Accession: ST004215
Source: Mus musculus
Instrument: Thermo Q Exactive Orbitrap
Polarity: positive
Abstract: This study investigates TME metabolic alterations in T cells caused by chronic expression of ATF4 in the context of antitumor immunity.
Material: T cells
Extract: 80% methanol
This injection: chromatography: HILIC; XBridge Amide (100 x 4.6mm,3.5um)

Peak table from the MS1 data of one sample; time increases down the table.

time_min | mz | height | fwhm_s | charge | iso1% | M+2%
2.91 | 668.3107 | 1.5e5 | 8 | - | - | -
2.91 | 659.2859 | 1.1e5 | 9 | - | - | -
2.91 | 700.3113 | 5.9e4 | 8 | - | - | -
2.91 | 633.3486 | 5.8e4 | 9 | - | - | -
2.94 | 132.0977 | 2.0e5 | 7 | - | - | -
2.94 | 663.4519 | 1.5e5 | 8 | 1 | 47 | -
2.94 | 713.4202 | 1.3e5 | 7 | - | - | -
2.94 | 554.1751 | 1.0e5 | 7 | - | - | -
2.94 | 704.3307 | 9.8e4 | 10 | - | - | -
2.94 | 532.3543 | 4.4e4 | 8 | - | - | -
2.94 | 663.3603 | 3.7e4 | 7 | - | - | -
2.94 | 679.3521 | 3.4e4 | 10 | - | - | -
2.94 | 684.3039 | 2.7e4 | 7 | - | - | -
2.97 | 721.5051 | 1.7e5 | 8 | 1 | 43 | -
2.97 | 701.4079 | 1.3e5 | 8 | - | - | -
2.97 | 583.8781 | 1.2e5 | 7 | - | - | -
2.97 | 553.2860 | 5.9e4 | 7 | - | - | -
3.00 | 457.3030 | 3.9e5 | 8 | - | - | -
3.02 | 502.3159 | 5.6e5 | 7 | - | - | -
3.02 | 441.7880 | 4.3e5 | 8 | 2 | 38 | -
3.02 | 430.2430 | 4.1e5 | 7 | - | - | -
3.02 | 392.2536 | 4.0e5 | 7 | - | - | -
3.02 | 784.5294 | 2.2e5 | 10 | - | - | -
3.02 | 339.2019 | 2.1e5 | 7 | - | - | -
3.02 | 527.3229 | 1.8e5 | 5 | - | - | -
3.02 | 326.3046 | 1.5e5 | 10 | - | - | -
3.02 | 537.5353 | 1.4e5 | 12 | - | - | -
3.02 | 297.2423 | 9.4e4 | 17 | - | - | -
3.02 | 510.4876 | 8.7e4 | 10 | - | - | -
3.02 | 228.1342 | 7.8e4 | 20 | - | - | -
3.05 | 393.2438 | 5.3e5 | 10 | - | - | -
3.05 | 376.2339 | 3.5e5 | 10 | - | - | -
3.05 | 393.1984 | 3.2e5 | 10 | - | - | -
3.05 | 361.2330 | 3.2e5 | 8 | - | - | -
3.05 | 386.2086 | 2.0e5 | 7 | - | - | -
3.05 | 85.6150 | 1.5e5 | 7 | - | - | -
3.05 | 133.0990 | 1.5e5 | 64 | - | - | -
3.05 | 465.3065 | 1.2e5 | 8 | - | - | -
3.05 | 87.7164 | 9.2e4 | 7 | - | - | -
3.08 | 493.3385 | 5.4e5 | 7 | - | - | -
3.08 | 394.3521 | 4.5e5 | 8 | - | - | -
3.08 | 85.5021 | 3.6e5 | 7 | - | - | -
3.08 | 159.1127 | 3.2e5 | 98 | - | - | -
3.08 | 291.1923 | 2.5e5 | 8 | - | - | -
3.08 | 421.3165 | 2.1e5 | 10 | - | - | -
3.08 | 98.5708 | 1.9e5 | 8 | - | - | -
3.08 | 350.3266 | 1.9e5 | 8 | - | - | -
3.08 | 212.1028 | 1.3e5 | 71 | - | - | -
3.08 | 449.3474 | 1.3e5 | 20 | - | - | -
3.08 | 235.1325 | 1.1e5 | 8 | - | - | -
3.08 | 207.0876 | 6.8e4 | 37 | - | - | -
3.11 | 428.3557 | 4.9e5 | 8 | 1 | 30 | -
3.11 | 407.3013 | 3.8e5 | 12 | 1 | 29 | -
3.11 | 482.4046 | 3.1e5 | 5 | - | - | -
3.11 | 413.2547 | 2.7e5 | 7 | - | - | -
3.11 | 424.3632 | 2.6e5 | 5 | - | - | -
3.11 | 308.2793 | 1.8e5 | 7 | - | - | -
3.11 | 520.5080 | 1.7e5 | 13 | - | - | -
3.11 | 566.5499 | 1.5e5 | 13 | - | - | -
3.11 | 459.3084 | 1.4e5 | 7 | - | - | -
3.11 | 565.5662 | 1.4e5 | 12 | - | - | -
3.11 | 646.6118 | 1.3e5 | 8 | - | - | -
3.11 | 174.1317 | 1.0e5 | 20 | - | - | -
3.11 | 200.1028 | 7.8e4 | 131 | - | - | -
3.13 | 300.1985 | 5.1e5 | 7 | - | - | -
3.13 | 635.3656 | 4.2e5 | 5 | - | - | -
3.13 | 468.3885 | 3.0e5 | 5 | - | - | -
3.13 | 503.3349 | 2.3e5 | 7 | - | - | -
3.13 | 686.3193 | 2.1e5 | 8 | - | - | -
3.13 | 471.3053 | 1.9e5 | 7 | - | - | -
3.13 | 533.3454 | 1.8e5 | 7 | - | - | -
3.13 | 809.5616 | 1.7e5 | 12 | - | - | -
3.13 | 407.2651 | 1.6e5 | 7 | - | - | -
3.13 | 230.1748 | 1.4e5 | 7 | - | - | -
3.13 | 360.2376 | 7.0e4 | 15 | - | - | -
3.16 | 335.2213 | 3.4e5 | 8 | - | - | -
3.16 | 512.4155 | 2.9e5 | 7 | - | - | -
3.16 | 163.1116 | 2.5e5 | 7 | - | - | -
3.16 | 556.4406 | 2.2e5 | 5 | - | - | -
3.16 | 217.1545 | 1.9e5 | 7 | - | - | -
3.16 | 274.0836 | 1.6e5 | 5 | - | - | -
3.16 | 577.3709 | 1.4e5 | 5 | - | - | -
3.16 | 101.0709 | 8.8e4 | 39 | - | - | -
3.16 | 304.2117 | 7.2e4 | 13 | - | - | -
3.16 | 182.0923 | 4.3e4 | 31 | - | - | -
3.19 | 267.1226 | 5.6e5 | 7 | - | - | -
3.19 | 121.0648 | 3.0e5 | 8 | - | - | -
3.19 | 800.3864 | 2.6e5 | 8 | - | - | -
3.19 | 132.0967 | 2.2e5 | 10 | - | - | -
3.19 | 518.2741 | 2.0e5 | 7 | - | - | -
3.19 | 426.3181 | 2.0e5 | 7 | - | - | -
3.19 | 343.1886 | 1.6e5 | 8 | - | - | -
3.19 | 244.1542 | 1.1e5 | 8 | - | - | -
3.19 | 380.2275 | 9.0e4 | 17 | - | - | -
3.22 | 667.4536 | 3.4e5 | 7 | - | - | -
3.22 | 705.4078 | 1.7e5 | 7 | - | - | -
3.22 | 369.1689 | 9.2e4 | 7 | - | - | -
3.22 | 506.2752 | 9.1e4 | 8 | - | - | -
3.22 | 318.1907 | 7.8e4 | 10 | - | - | -
3.22 | 66.0340 | 6.8e4 | 36 | - | - | -
